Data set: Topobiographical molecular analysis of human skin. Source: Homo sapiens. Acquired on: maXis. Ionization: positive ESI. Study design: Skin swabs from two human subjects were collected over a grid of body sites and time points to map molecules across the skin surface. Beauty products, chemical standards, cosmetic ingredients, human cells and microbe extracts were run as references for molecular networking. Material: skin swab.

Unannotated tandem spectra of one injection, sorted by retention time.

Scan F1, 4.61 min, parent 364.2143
105.031[183]  111.048[111]
129.053[123]  129.089[999]
132.122[115]  146.062[111]
163.072[153]  165.084[106]
201.107[187]  225.025[102]
232.079[187]  243.099[166]
251.046[310]  265.117[102]
302.229[119]  329.199[102]
333.098[123]  349.209[106]

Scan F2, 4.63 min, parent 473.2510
101.058[67]  111.043[195]
112.046[27]  129.053[76]
183.099[65]  201.110[461]
202.115[60]  245.137[75]
255.158[181]  256.159[44]
265.119[49]  273.166[154]
274.167[45]  329.154[30]
401.215[999]  402.220[153]
453.243[49]  454.254[26]

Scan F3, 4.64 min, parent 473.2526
101.058[126]  111.042[227]
129.054[66]  137.094[40]
149.095[20]  165.086[42]
183.099[97]  201.109[476]
202.113[64]  237.143[36]
255.157[120]  256.160[27]
273.168[167]  274.169[38]
383.206[21]  401.215[999]
402.218[162]  403.221[53]

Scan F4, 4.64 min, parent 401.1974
101.058[92]  105.033[41]
111.042[195]  129.053[102]
165.092[87]  183.102[104]
193.124[35]  201.111[999]
202.112[130]  227.128[39]
255.156[139]  265.119[80]
267.114[63]  273.167[134]
319.178[39]  365.277[36]
369.224[55]  399.235[85]

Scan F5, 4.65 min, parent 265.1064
111.043[189]  129.021[257]
147.033[281]  165.042[204]
167.001[247]  177.038[179]
183.101[165]  185.009[533]
201.112[213]  203.020[664]
221.034[301]  223.081[145]
227.060[141]  229.088[999]
229.228[141]  257.066[878]
259.127[218]  263.068[145]

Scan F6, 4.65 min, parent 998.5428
111.042[101]  129.052[105]
201.110[537]  202.115[81]
229.087[86]  255.154[82]
273.167[490]  274.174[127]
401.215[298]  473.272[417]
474.275[105]  491.284[433]
492.286[88]  508.309[588]
509.314[221]  510.256[126]
513.264[999]  514.268[185]

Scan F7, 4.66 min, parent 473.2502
95.084[159]  101.057[165]
111.043[257]  112.056[147]
117.054[147]  167.076[147]
172.122[147]  173.124[202]
201.112[625]  202.109[208]
255.155[263]  273.165[184]
280.143[172]  337.104[251]
345.224[153]  401.215[999]
417.262[159]  422.759[153]

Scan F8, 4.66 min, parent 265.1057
123.077[471]  141.024[377]
147.111[396]  173.133[396]
183.101[396]  185.017[396]
201.095[471]  203.020[490]
221.036[490]  229.090[999]
236.125[415]  239.823[396]
247.085[396]  247.218[396]
249.099[396]  257.071[887]
263.113[887]  263.161[471]

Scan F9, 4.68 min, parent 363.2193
101.058[152]  105.031[216]
106.033[450]  111.042[234]
116.062[175]  129.052[222]
134.108[152]  136.997[158]
155.074[222]  163.074[818]
164.077[818]  165.078[210]
183.098[228]  201.111[999]
223.076[140]  243.098[205]
314.130[152]  345.224[181]

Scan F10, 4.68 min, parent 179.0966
91.050[107]  103.057[141]
105.032[161]  115.052[292]
117.071[370]  118.077[356]
119.046[102]  119.081[122]
123.042[502]  125.057[117]
131.048[102]  139.017[117]
146.069[205]  161.094[999]
162.098[175]  163.096[112]
163.155[112]  177.089[234]

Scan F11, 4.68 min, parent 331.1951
105.033[209]  106.038[76]
122.918[39]  141.090[77]
149.058[999]  150.061[198]
152.116[43]  155.106[58]
171.101[50]  174.071[43]
187.096[43]  209.188[40]
244.094[40]  246.065[40]
279.190[98]  298.267[40]
308.102[55]  316.283[105]

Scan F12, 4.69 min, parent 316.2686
105.032[79]  109.099[30]
149.058[153]  150.060[33]
161.092[33]  197.188[40]
214.214[71]  248.235[41]
249.240[25]  250.250[149]
251.254[51]  262.251[30]
263.235[67]  278.245[50]
280.261[999]  281.264[243]
298.271[118]  299.272[42]

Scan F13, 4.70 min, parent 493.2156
105.063[394]  123.040[352]
139.055[338]  142.084[422]
181.081[338]  191.014[338]
231.099[366]  273.173[859]
274.171[380]  300.096[394]
314.054[366]  331.143[380]
374.681[380]  401.218[887]
429.145[366]  430.132[422]
446.143[535]  473.269[999]

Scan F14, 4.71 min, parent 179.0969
97.991[130]  105.032[999]
110.950[113]  115.058[124]
117.069[140]  118.074[119]
123.044[848]  124.050[119]
135.945[113]  145.019[189]
146.071[108]  147.029[189]
149.027[119]  159.039[151]
161.056[113]  161.095[394]
162.096[232]  177.089[880]

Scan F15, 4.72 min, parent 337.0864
105.032[195]  111.040[46]
123.045[26]  153.093[26]
177.090[999]  195.102[88]
201.110[73]  321.311[33]
335.182[20]

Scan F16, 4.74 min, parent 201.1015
101.058[968]  102.061[260]
105.030[333]  111.043[975]
120.997[260]  129.018[151]
129.053[999]  130.054[260]
141.022[218]  147.063[206]
157.017[139]  161.092[260]
162.004[157]  177.040[139]
183.096[157]  184.962[139]
185.008[351]  199.057[176]

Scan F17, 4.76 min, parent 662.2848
105.033[216]  177.090[522]
178.091[119]  227.128[92]
323.146[319]  324.153[173]
337.103[214]  340.175[113]
341.182[88]  345.128[999]
346.132[208]  457.237[74]
475.246[105]  527.261[64]
581.331[68]  625.347[68]
627.339[80]  659.330[76]

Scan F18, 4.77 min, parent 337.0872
101.947[78]  105.030[110]
155.105[75]  160.983[67]
177.090[999]  179.101[78]
191.126[81]  201.108[189]
208.016[73]  218.071[70]
257.978[70]  263.058[75]
274.083[84]  297.061[75]
327.181[75]  328.149[78]
335.182[125]  335.218[131]

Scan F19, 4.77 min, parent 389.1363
143.074[491]  150.097[385]
153.086[385]  177.087[421]
189.024[438]  201.108[421]
202.120[421]  221.117[438]
225.119[438]  269.025[421]
269.136[491]  272.063[684]
273.025[771]  279.232[491]
302.163[473]  337.229[473]
365.038[421]  387.171[999]

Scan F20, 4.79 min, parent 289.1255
119.087[666]  132.078[666]
137.130[799]  151.106[733]
155.105[765]  162.133[765]
171.103[932]  186.146[733]
197.002[733]  217.200[666]
226.112[765]  247.067[999]
249.134[765]  269.110[765]
271.028[699]  273.166[765]
278.114[733]  287.323[866]

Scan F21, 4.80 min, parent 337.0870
100.076[93]  105.032[86]
121.100[86]  143.036[89]
151.068[86]  177.090[125]
198.185[86]  231.072[89]
237.048[100]  248.149[89]
252.127[100]  289.072[86]
297.245[86]  299.226[89]
314.062[86]  334.201[86]
335.219[999]  335.300[100]

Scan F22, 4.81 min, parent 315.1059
105.033[290]  106.038[130]
119.086[72]  121.028[85]
124.988[81]  125.059[75]
139.069[81]  149.058[999]
150.062[150]  151.063[68]
155.105[68]  179.104[78]
211.148[91]  253.211[68]
268.966[78]  273.067[75]
278.183[78]  313.330[72]

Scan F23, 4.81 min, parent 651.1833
195.096[98]  213.108[57]
223.129[62]  245.063[57]
255.055[62]  261.111[129]
288.289[103]  310.178[79]
335.215[185]  336.215[89]
337.101[999]  338.106[278]
339.110[60]  365.140[206]
365.192[65]  595.283[60]
596.425[65]  649.433[60]

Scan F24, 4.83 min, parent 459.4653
97.062[58]  121.063[63]
149.093[66]  169.126[61]
201.082[58]  230.246[999]
231.247[285]  250.963[63]
261.108[111]  264.124[63]
269.172[66]  292.037[71]
292.193[66]  311.187[63]
365.205[61]  403.257[66]
456.229[61]  457.225[74]

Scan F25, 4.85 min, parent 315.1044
105.032[393]  106.034[181]
119.085[75]  120.017[89]
121.102[138]  142.122[77]
149.058[999]  150.062[155]
154.091[69]  155.105[83]
205.200[75]  239.159[69]
254.243[72]  268.269[66]
269.107[72]  279.233[123]
282.147[75]  313.164[92]

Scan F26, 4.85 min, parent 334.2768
105.032[667]  106.035[93]
125.095[70]  149.058[999]
150.063[221]  151.067[70]
207.097[93]  209.997[73]
219.056[67]  251.058[64]
256.054[70]  256.225[73]
271.143[79]  274.179[64]
293.128[67]  304.133[79]
318.185[70]  332.314[312]

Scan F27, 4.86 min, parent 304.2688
105.070[175]  110.977[212]
113.060[299]  129.055[190]
160.993[175]  161.046[226]
191.103[299]  226.052[168]
228.101[190]  250.255[241]
256.258[255]  257.258[197]
267.193[292]  268.262[562]
269.264[569]  285.276[212]
286.270[999]  287.276[387]

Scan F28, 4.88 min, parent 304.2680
95.086[359]  97.062[375]
99.043[359]  105.034[390]
111.111[390]  113.060[999]
125.095[421]  149.151[421]
163.147[390]  177.890[390]
213.161[359]  217.062[375]
245.236[421]  256.259[983]
268.261[796]  285.271[562]
286.277[811]  287.078[390]

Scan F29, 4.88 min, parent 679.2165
117.069[43]  193.099[47]
203.066[49]  285.170[49]
307.151[57]  333.200[54]
337.104[561]  338.107[132]
356.298[45]  360.181[47]
365.134[999]  366.138[172]
421.260[45]  448.168[45]
525.270[45]  527.290[52]
613.043[49]  675.357[45]

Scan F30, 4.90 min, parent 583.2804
91.051[400]  96.091[400]
109.098[366]  125.094[366]
227.124[483]  247.086[366]
267.154[999]  283.150[416]
303.146[366]  337.099[799]
365.127[400]  381.229[400]
413.288[649]  489.282[416]
506.110[383]  512.233[383]
581.315[633]  581.373[416]

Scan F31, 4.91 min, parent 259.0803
97.100[692]  101.053[512]
113.058[564]  127.077[538]
137.135[564]  143.946[564]
155.073[564]  164.073[820]
180.958[538]  193.937[615]
197.012[512]  202.007[615]
205.145[564]  217.082[999]
217.191[512]  219.086[538]
224.188[615]  257.250[717]

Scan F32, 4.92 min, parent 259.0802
97.103[367]  103.073[411]
109.062[279]  109.106[279]
127.109[323]  139.069[631]
160.988[308]  163.077[294]
169.164[485]  177.085[308]
187.058[323]  217.082[485]
227.162[353]  243.111[514]
243.164[294]  243.210[308]
247.145[294]  257.247[999]

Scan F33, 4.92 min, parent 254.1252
96.986[54]  105.031[219]
106.038[62]  107.049[59]
111.114[59]  115.074[999]
117.080[57]  123.044[57]
123.079[67]  129.071[54]
135.114[62]  137.002[64]
146.100[59]  163.074[221]
165.126[54]  177.090[677]
178.092[229]  231.141[57]

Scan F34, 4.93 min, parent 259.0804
103.075[868]  105.033[552]
112.119[302]  118.075[342]
125.093[355]  141.090[999]
163.074[670]  163.150[329]
173.150[460]  207.137[526]
214.172[316]  217.081[592]
218.083[447]  219.194[368]
223.094[316]  223.168[316]
254.212[368]  257.245[947]

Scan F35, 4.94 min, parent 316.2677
105.032[343]  106.036[105]
107.084[56]  109.094[58]
135.077[61]  149.058[999]
150.062[143]  150.085[73]
159.049[61]  161.132[61]
181.125[66]  221.153[56]
236.104[68]  245.146[61]
261.185[61]  283.182[58]
298.270[129]  299.271[83]

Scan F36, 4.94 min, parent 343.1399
91.053[37]  105.032[282]
106.038[37]  137.013[37]
163.073[999]  164.076[123]
202.109[37]  203.125[39]
210.949[39]  215.116[39]
240.225[37]  262.021[49]
279.193[37]  296.063[39]
301.131[43]  309.052[39]
324.178[41]  326.006[41]

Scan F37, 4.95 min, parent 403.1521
102.061[307]  105.031[755]
126.093[282]  161.059[295]
163.072[999]  167.063[295]
177.159[295]  193.121[307]
201.108[295]  202.112[295]
233.074[320]  241.149[295]
295.239[346]  318.209[333]
365.121[435]  383.250[333]
387.200[781]  388.206[295]

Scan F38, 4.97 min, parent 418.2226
101.060[112]  111.044[111]
129.054[170]  149.022[42]
183.094[47]  201.110[453]
202.112[51]  225.147[41]
229.143[44]  255.156[42]
274.174[43]  311.153[59]
329.156[279]  330.159[119]
383.201[96]  401.215[999]
402.218[231]  403.215[78]

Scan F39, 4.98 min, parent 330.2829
105.031[317]  106.064[124]
125.099[78]  142.096[78]
149.058[999]  151.071[72]
181.124[78]  195.096[72]
197.076[78]  203.020[72]
211.201[109]  217.197[81]
226.091[85]  228.235[75]
262.253[78]  294.277[371]
295.275[87]  312.292[97]

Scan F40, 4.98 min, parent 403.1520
101.058[164]  105.031[183]
105.072[74]  111.042[140]
129.053[405]  163.072[107]
164.079[150]  183.102[172]
201.111[999]  202.114[345]
219.122[74]  241.158[178]
255.150[150]  273.174[109]
312.153[109]  329.158[361]
383.202[170]  401.215[416]

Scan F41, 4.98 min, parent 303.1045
105.029[452]  110.977[565]
114.062[471]  127.120[490]
129.053[396]  133.083[396]
141.019[358]  141.067[358]
174.983[358]  189.946[415]
199.062[415]  207.097[377]
244.225[415]  249.052[358]
267.137[471]  285.060[415]
285.276[999]  287.148[377]

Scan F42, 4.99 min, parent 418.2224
111.043[92]  119.086[42]
129.051[62]  201.110[373]
202.112[115]  217.084[88]
225.143[101]  229.139[65]
257.103[48]  311.145[56]
329.158[165]  330.154[47]
357.244[53]  383.203[80]
401.216[999]  402.218[175]
403.157[44]  403.209[56]

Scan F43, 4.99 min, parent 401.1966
105.032[271]  111.042[173]
129.055[500]  146.062[114]
147.063[173]  163.078[185]
164.077[138]  177.088[303]
183.100[342]  201.111[999]
211.129[110]  214.163[126]
329.156[228]  364.180[165]
383.208[173]  399.189[134]
399.229[122]  399.276[126]

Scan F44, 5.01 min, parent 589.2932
125.097[135]  139.073[107]
213.109[229]  227.126[590]
365.132[127]  365.200[100]
383.206[341]  397.224[321]
398.216[95]  401.214[999]
402.218[319]  415.230[453]
416.234[92]  535.295[135]
553.298[349]  554.306[269]
571.306[356]  572.309[174]

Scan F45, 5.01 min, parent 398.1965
93.069[81]  105.033[409]
106.038[75]  123.040[125]
163.070[103]  177.090[999]
178.092[272]  187.093[81]
192.103[75]  217.067[84]
219.082[78]  245.195[84]
259.152[340]  281.152[87]
301.179[78]  337.107[81]
363.178[587]  364.180[97]

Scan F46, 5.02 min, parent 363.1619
105.032[328]  106.037[333]
118.046[124]  159.012[114]
160.991[133]  163.072[999]
164.077[552]  201.149[109]
205.065[105]  205.113[109]
250.085[185]  271.057[105]
276.131[128]  325.231[109]
329.240[105]  340.083[109]
348.256[162]  361.191[133]

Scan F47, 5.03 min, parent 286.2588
95.084[60]  97.098[58]
131.969[58]  152.050[58]
164.152[60]  191.176[81]
205.008[48]  217.989[50]
218.094[53]  225.138[63]
238.252[199]  239.251[131]
247.120[91]  250.252[131]
251.124[53]  268.263[999]
269.265[166]  270.079[55]

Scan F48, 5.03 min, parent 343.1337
105.032[373]  106.035[109]
141.086[38]  142.089[40]
142.955[40]  149.054[43]
155.107[45]  161.097[42]
163.074[999]  164.077[97]
173.086[47]  193.089[40]
195.099[43]  215.174[40]
232.118[49]  289.196[45]
303.127[55]  309.167[40]

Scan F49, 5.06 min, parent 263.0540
91.055[64]  97.064[80]
123.049[89]  127.109[77]
131.089[67]  167.146[67]
175.011[80]  179.115[70]
203.054[70]  211.056[64]
219.176[118]  220.993[70]
223.171[67]  229.087[70]
245.071[64]  247.095[83]
261.069[64]  261.109[999]

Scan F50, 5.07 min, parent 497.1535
105.032[999]  109.027[666]
121.097[726]  125.093[848]
135.084[726]  153.084[818]
183.103[818]  194.120[848]
209.148[757]  230.049[787]
275.174[969]  280.080[757]
286.118[757]  363.282[726]
370.184[726]  372.203[878]
435.024[696]  495.259[696]

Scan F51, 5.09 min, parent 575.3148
107.083[289]  125.094[405]
227.126[999]  245.137[300]
261.110[149]  293.213[173]
337.104[407]  365.137[173]
369.225[922]  370.227[195]
387.235[985]  388.241[248]
415.232[831]  539.320[446]
540.323[272]  555.352[294]
557.328[831]  558.336[308]

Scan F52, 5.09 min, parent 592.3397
125.094[314]  227.125[568]
245.135[392]  369.226[568]
387.237[742]  388.237[263]
397.219[114]  399.243[129]
415.229[568]  416.234[230]
417.237[129]  537.335[126]
539.323[287]  540.323[236]
555.351[132]  557.332[999]
558.332[347]  575.340[293]

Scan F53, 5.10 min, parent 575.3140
125.095[143]  227.125[727]
228.128[143]  245.136[135]
261.108[106]  337.103[218]
365.131[244]  369.223[378]
370.229[175]  387.235[999]
388.239[192]  399.234[249]
415.229[602]  537.341[106]
539.319[409]  540.319[177]
557.332[458]  558.331[194]

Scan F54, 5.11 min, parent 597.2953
105.065[302]  109.065[355]
125.096[671]  152.001[316]
163.071[762]  193.088[329]
209.050[302]  209.156[473]
225.132[381]  277.908[421]
283.150[302]  296.043[316]
324.160[355]  486.778[500]
493.305[342]  578.528[316]
594.809[355]  595.340[999]

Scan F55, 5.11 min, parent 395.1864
105.032[202]  110.071[78]
129.053[101]  136.070[85]
137.097[82]  177.089[999]
178.095[199]  185.051[85]
187.137[91]  201.108[78]
214.161[82]  273.168[82]
274.174[78]  314.123[88]
374.281[85]  377.185[82]
392.191[85]  393.228[88]

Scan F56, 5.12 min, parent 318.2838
90.054[91]  109.102[107]
130.094[95]  137.974[91]
141.121[95]  149.058[126]
150.973[91]  170.192[95]
197.011[91]  199.075[91]
213.105[99]  255.265[91]
271.280[162]  282.279[802]
283.281[292]  300.289[999]
301.292[198]  316.320[521]

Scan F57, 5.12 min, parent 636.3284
101.058[219]  111.043[446]
129.053[269]  201.111[999]
202.112[92]  273.168[466]
274.172[102]  401.215[838]
402.219[175]  473.273[286]
474.274[101]  529.261[346]
530.265[127]  601.320[962]
602.321[473]  603.329[133]
619.329[384]  620.329[201]

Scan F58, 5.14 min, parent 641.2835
111.043[367]  201.108[352]
203.115[188]  227.126[304]
243.157[203]  273.168[270]
274.172[314]  329.136[251]
337.103[323]  337.240[227]
365.131[198]  366.134[188]
369.150[348]  441.201[352]
455.218[208]  603.324[367]
621.329[198]  639.299[999]

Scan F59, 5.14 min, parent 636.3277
111.042[448]  129.054[257]
201.110[624]  202.113[104]
273.168[327]  274.171[108]
291.182[135]  401.217[651]
402.217[141]  473.274[112]
474.265[153]  491.282[99]
529.262[176]  601.319[999]
602.321[460]  603.321[120]
619.331[387]  620.331[122]

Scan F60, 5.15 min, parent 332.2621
105.033[176]  107.068[50]
107.087[107]  121.100[78]
135.114[66]  136.119[60]
149.058[999]  149.132[105]
150.062[105]  151.145[59]
153.126[97]  191.177[223]
192.202[55]  209.189[76]
265.120[52]  268.262[62]
269.262[86]  297.236[55]

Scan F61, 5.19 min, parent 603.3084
97.101[42]  107.085[57]
125.093[165]  171.100[39]
189.111[68]  227.126[392]
228.133[88]  379.208[78]
397.219[503]  398.224[120]
415.231[999]  416.234[174]
417.237[52]  549.303[54]
567.315[417]  568.320[87]
585.327[403]  586.328[145]

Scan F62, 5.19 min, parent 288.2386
89.079[34]  95.086[62]
106.084[999]  107.087[38]
109.064[35]  109.100[35]
123.116[34]  145.100[32]
160.996[31]  166.132[32]
183.170[58]  227.199[370]
228.202[152]  242.182[34]
270.240[124]  270.281[44]
271.278[55]  273.215[34]

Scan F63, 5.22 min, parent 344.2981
105.032[189]  106.034[56]
130.998[39]  163.073[244]
164.076[77]  225.222[91]
242.251[57]  276.263[48]
278.281[151]  279.287[77]
290.286[40]  292.270[38]
306.274[47]  308.293[999]
309.294[239]  310.299[55]
326.303[61]  327.307[91]

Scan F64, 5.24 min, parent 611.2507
105.032[70]  123.042[21]
177.090[209]  178.093[32]
226.084[45]  257.068[68]
275.079[94]  343.083[30]
345.100[37]  361.094[67]
363.109[23]  379.105[96]
403.141[37]  414.179[999]
414.681[388]  415.181[111]
415.681[28]  433.151[36]

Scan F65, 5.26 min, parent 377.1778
105.032[492]  106.034[47]
107.083[42]  111.043[65]
129.054[52]  135.116[32]
165.088[46]  177.056[32]
177.089[999]  178.092[165]
183.099[74]  184.103[47]
191.177[144]  192.181[46]
195.100[56]  201.112[169]
255.159[60]  357.221[44]

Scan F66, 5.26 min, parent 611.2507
105.032[85]  123.043[32]
177.089[219]  226.085[48]
257.067[52]  275.078[85]
343.078[29]  345.100[42]
361.095[65]  363.107[29]
379.103[124]  403.141[57]
414.178[999]  414.680[503]
415.180[162]  415.682[38]
416.173[41]  433.152[60]

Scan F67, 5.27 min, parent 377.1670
105.032[586]  114.092[281]
128.964[215]  135.115[999]
149.059[231]  153.128[215]
157.121[297]  166.101[215]
177.089[693]  191.176[669]
193.196[281]  219.141[223]
231.123[289]  249.137[190]
255.158[248]  273.166[239]
304.282[198]  357.221[281]

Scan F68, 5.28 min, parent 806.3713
105.032[27]  107.043[21]
111.044[33]  112.047[21]
129.052[28]  177.089[280]
178.091[57]  242.070[21]
273.167[54]  377.193[52]
395.204[331]  396.205[80]
412.227[127]  417.187[999]
418.191[34]  475.241[26]
547.145[26]  676.791[21]

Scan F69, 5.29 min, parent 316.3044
105.032[302]  106.084[197]
149.058[999]  149.137[32]
150.061[119]  189.109[32]
204.084[39]  205.091[36]
222.091[35]  226.082[63]
238.093[34]  251.092[34]
255.228[434]  256.232[50]
266.101[32]  281.089[36]
298.308[50]

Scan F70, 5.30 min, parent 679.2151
95.082[65]  125.097[63]
143.086[76]  167.077[73]
177.090[65]  215.022[136]
255.062[65]  319.200[73]
335.209[95]  337.103[757]
338.109[76]  365.134[999]
366.134[231]  389.338[68]
417.191[65]  421.158[82]
624.332[82]  677.433[87]

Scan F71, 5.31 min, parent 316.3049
105.031[276]  106.086[144]
149.058[999]  149.127[53]
150.060[174]  155.102[52]
157.092[41]  177.087[34]
178.089[46]  184.098[52]
223.111[35]  226.084[67]
229.102[38]  255.231[216]
256.236[60]  261.085[35]
298.312[48]  301.216[67]

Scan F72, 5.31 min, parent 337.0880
135.109[211]  137.095[233]
139.151[333]  184.109[233]
191.046[277]  191.148[211]
197.034[300]  198.188[211]
225.114[255]  236.165[222]
253.012[244]  253.084[244]
282.270[266]  294.243[289]
297.063[255]  313.000[222]
321.331[266]  335.220[999]

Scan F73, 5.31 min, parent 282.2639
91.055[411]  95.084[375]
97.062[357]  121.059[357]
121.100[393]  135.045[357]
137.127[357]  139.076[357]
154.118[411]  163.145[464]
177.166[643]  211.032[446]
231.090[411]  243.232[375]
252.264[999]  262.182[411]
264.268[571]  264.298[411]

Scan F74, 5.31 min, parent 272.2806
105.032[487]  111.042[256]
129.053[317]  137.097[244]
137.132[292]  140.986[305]
164.843[244]  184.071[280]
189.162[256]  203.080[280]
212.201[268]  219.167[256]
229.210[256]  233.071[256]
243.235[256]  247.228[256]
270.200[268]  270.315[999]
